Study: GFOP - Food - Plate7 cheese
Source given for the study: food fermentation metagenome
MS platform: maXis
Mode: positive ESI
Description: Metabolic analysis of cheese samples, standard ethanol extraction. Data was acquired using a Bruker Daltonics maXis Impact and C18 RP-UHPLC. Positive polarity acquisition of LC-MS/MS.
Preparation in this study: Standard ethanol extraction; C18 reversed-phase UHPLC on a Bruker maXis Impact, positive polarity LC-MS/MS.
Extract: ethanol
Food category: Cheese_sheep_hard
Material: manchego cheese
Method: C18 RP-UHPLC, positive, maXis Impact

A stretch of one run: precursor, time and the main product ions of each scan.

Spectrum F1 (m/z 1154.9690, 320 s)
441.303=999 | 604.311=988 | 734.386=966 | 677.845=913 | 1151.679=902 | 1001.509=864 | 734.886=822 | 604.811=811 | 1001.005=793 | 730.945=789 | 678.345=750 | 790.927=720 | 731.448=659 | 1094.663=623 | 791.431=584 | 519.257=549 | 421.169=528 | 735.391=501 | 592.793=475 | 1002.014=475 | 1152.689=467 | 231.168=456 | 731.951=443 | 798.390=411 | 1154.965=410 | 649.331=402 | 258.107=385 | 136.075=371 | 197.126=370 | 568.791=366 | 483.740=358 | 169.131=337 | 519.757=330 | 872.955=324 | 791.935=320 | 1095.661=319

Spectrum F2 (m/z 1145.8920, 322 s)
340.159=999 | 840.477=730 | 840.972=639 | 988.546=555 | 453.242=516 | 1038.099=510 | 566.325=495 | 541.293=486 | 296.195=482 | 841.481=471 | 471.326=471 | 926.996=469 | 926.494=451 | 935.544=415 | 1037.600=373 | 872.504=368 | 440.245=335 | 213.156=320 | 197.126=306 | 1097.628=292 | 341.160=278 | 226.116=271 | 613.329=270 | 936.556=269 | 395.263=268 | 312.180=261 | 927.499=257 | 1038.617=236 | 872.826=233 | 425.254=230 | 873.173=228 | 542.297=222 | 523.283=220 | 376.221=218 | 136.074=212 | 281.125=207

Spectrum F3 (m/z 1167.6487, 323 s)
300.188=999 | 840.474=771 | 340.159=587 | 840.975=568 | 453.241=463 | 541.294=433 | 296.194=420 | 201.120=413 | 471.324=412 | 841.476=410 | 463.252=339 | 1038.103=313 | 1037.600=289 | 566.328=282 | 226.117=275 | 970.013=257 | 970.512=239 | 613.331=235 | 440.245=228 | 935.545=220 | 583.316=204 | 1075.576=204 | 1038.602=201 | 173.129=190 | 395.259=182 | 936.549=181 | 397.248=178 | 197.127=176 | 836.483=173 | 872.497=169 | 425.245=161 | 342.175=160 | 523.286=157 | 312.163=156 | 301.190=156 | 1027.555=155

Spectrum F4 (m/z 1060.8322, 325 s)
726.893=999 | 727.396=817 | 727.897=275 | 541.290=243 | 244.163=226 | 340.161=214 | 870.456=212 | 875.459=208 | 296.194=189 | 728.402=183 | 935.548=169 | 869.952=146 | 613.333=139 | 523.283=123 | 566.325=111 | 169.131=110 | 395.261=105 | 583.313=105 | 453.241=104 | 197.129=103 | 836.472=100 | 245.128=95 | 876.458=95 | 346.175=93 | 936.550=85 | 870.948=78 | 739.393=78 | 926.505=77 | 263.136=76 | 312.189=74 | 837.478=69 | 183.145=65 | 738.884=65 | 608.308=65 | 927.002=64 | 425.253=63

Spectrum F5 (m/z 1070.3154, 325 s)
727.392=999 | 726.888=968 | 244.163=624 | 727.893=484 | 235.141=264 | 870.462=224 | 136.075=215 | 296.196=194 | 583.319=193 | 728.396=187 | 340.161=181 | 245.126=144 | 197.130=130 | 789.068=129 | 871.468=125 | 346.174=117 | 942.829=115 | 263.136=114 | 614.327=111 | 613.331=98 | 876.469=91 | 217.133=90 | 855.115=89 | 738.897=89 | 541.303=80 | 183.146=76 | 226.117=76 | 245.165=74 | 936.554=74 | 395.222=71 | 453.249=71 | 909.805=71 | 403.199=70 | 281.118=69 | 455.262=69 | 400.257=68

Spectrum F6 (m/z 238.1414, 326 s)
178.121=999 | 136.111=319 | 148.074=178 | 238.143=130 | 179.124=105 | 109.063=67 | 162.090=60 | 137.094=54 | 121.085=46 | 150.129=37 | 119.083=37 | 108.077=32 | 135.100=26

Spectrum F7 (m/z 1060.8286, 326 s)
726.893=999 | 727.392=682 | 727.894=387 | 244.163=318 | 340.157=256 | 870.460=249 | 541.298=217 | 875.463=193 | 935.545=160 | 296.194=142 | 453.241=130 | 613.332=129 | 869.955=123 | 197.127=123 | 836.477=119 | 583.316=116 | 523.282=103 | 728.397=102 | 936.545=102 | 739.391=102 | 566.322=102 | 395.262=97 | 245.127=96 | 226.116=90 | 738.888=85 | 870.958=83 | 871.469=80 | 876.461=79 | 169.130=78 | 751.365=75 | 440.248=73 | 342.176=72 | 813.919=70 | 737.414=67 | 614.333=67 | 978.542=66

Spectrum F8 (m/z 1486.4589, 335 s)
489.233=999 | 1071.544=638 | 583.318=526 | 861.438=336 | 698.374=303 | 1072.546=293 | 227.102=256 | 340.182=216 | 490.235=210 | 862.451=180 | 1073.541=167 | 584.323=154 | 541.295=150 | 455.256=146 | 491.234=145 | 935.548=145 | 699.379=103 | 599.298=102 | 617.294=97 | 922.492=94 | 566.328=93 | 263.140=91 | 453.247=83 | 681.353=83 | 836.488=79 | 585.327=76 | 863.447=75 | 486.222=74 | 682.383=71 | 342.179=70 | 1170.623=70 | 1465.793=68 | 395.258=67 | 571.322=67 | 680.357=67 | 440.246=65

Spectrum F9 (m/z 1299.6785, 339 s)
489.233=999 | 583.319=280 | 227.099=276 | 490.235=274 | 340.183=254 | 1071.551=192 | 263.139=174 | 875.453=163 | 1072.555=145 | 346.175=142 | 235.141=112 | 613.323=107 | 608.293=99 | 617.277=90 | 491.236=89 | 541.295=86 | 584.321=85 | 1299.679=85 | 665.316=84 | 341.188=82 | 876.459=82 | 211.142=73 | 453.242=72 | 296.191=66 | 507.251=66 | 1211.961=66 | 136.073=64 | 403.193=63 | 455.260=59 | 312.189=55 | 440.239=53 | 347.171=51 | 217.129=49 | 1093.539=49 | 1073.566=48 | 935.553=48

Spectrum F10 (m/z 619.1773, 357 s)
540.002=999 | 477.986=402 | 558.011=344 | 455.984=200 | 475.990=190 | 393.967=174 | 415.968=124 | 413.971=121 | 331.951=87 | 541.003=68 | 351.956=64 | 457.978=61 | 291.933=45 | 353.954=43 | 289.942=41 | 287.944=40 | 329.956=34 | 478.977=33 | 602.021=32 | 125.990=32 | 333.944=29 | 411.981=27 | 395.967=26 | 391.970=26 | 269.937=25 | 494.005=25 | 247.928=23 | 352.945=22 | 559.018=21 | 349.958=20 | 245.932=20 | 373.960=20 | 309.947=20 | 416.953=19 | 354.935=18 | 371.967=18

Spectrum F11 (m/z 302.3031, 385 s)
302.303=999 | 284.294=117 | 285.296=55 | 88.075=46 | 106.083=40

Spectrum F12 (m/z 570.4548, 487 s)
133.086=999 | 177.109=516 | 371.227=436 | 89.058=398 | 372.229=108

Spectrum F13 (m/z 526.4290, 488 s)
133.084=999 | 89.060=631 | 327.203=574 | 177.110=389 | 328.194=147

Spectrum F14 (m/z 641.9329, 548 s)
641.432=999 | 641.935=614

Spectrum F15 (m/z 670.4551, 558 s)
670.454=999 | 622.033=51

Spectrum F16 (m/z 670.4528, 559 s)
670.451=999 | 667.406=48

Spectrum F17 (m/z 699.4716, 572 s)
699.474=999 | 311.290=39

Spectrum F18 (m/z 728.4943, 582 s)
728.493=999 | 157.098=52

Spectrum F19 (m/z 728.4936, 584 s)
728.495=999 | 186.122=75 | 505.336=42 | 157.103=36

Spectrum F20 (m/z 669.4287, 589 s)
669.429=999 | 667.421=99 | 284.821=55 | 622.029=54 | 646.422=53

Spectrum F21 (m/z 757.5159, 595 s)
757.518=999 | 447.292=46 | 755.449=32 | 117.090=29 | 679.450=26 | 680.470=24

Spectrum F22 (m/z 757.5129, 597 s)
757.515=999 | 447.294=29 | 563.373=27 | 576.894=22 | 755.447=22 | 184.072=22

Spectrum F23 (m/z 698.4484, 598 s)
698.448=999 | 675.446=114 | 675.941=82 | 87.046=61 | 591.374=50 | 676.457=49

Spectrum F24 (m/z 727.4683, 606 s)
727.468=999 | 704.461=56 | 704.966=56 | 533.328=53 | 200.123=43

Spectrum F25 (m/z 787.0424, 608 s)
787.040=999 | 785.529=83 | 447.291=48 | 117.090=35 | 621.414=33 | 184.070=30 | 389.250=26 | 190.896=26 | 505.339=23 | 284.821=20

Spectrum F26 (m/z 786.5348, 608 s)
786.536=999 | 389.256=35 | 447.289=28 | 184.073=27 | 563.373=23 | 157.104=23 | 505.330=22 | 621.415=17 | 679.455=17

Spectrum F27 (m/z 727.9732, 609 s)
727.970=999 | 704.468=83 | 707.450=50 | 591.374=50 | 726.159=42 | 705.470=41

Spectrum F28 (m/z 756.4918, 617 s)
756.490=999 | 87.044=25 | 359.202=25 | 707.451=23

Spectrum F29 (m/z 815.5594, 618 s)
815.555=999 | 621.423=40 | 505.328=32 | 184.073=31 | 563.372=29 | 117.091=27 | 215.142=21 | 389.253=20

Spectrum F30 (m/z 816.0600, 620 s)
816.060=999 | 814.543=75 | 389.249=46 | 447.286=38 | 563.377=26 | 621.416=24 | 679.457=23 | 622.431=21 | 505.335=20 | 157.121=20 | 795.542=18
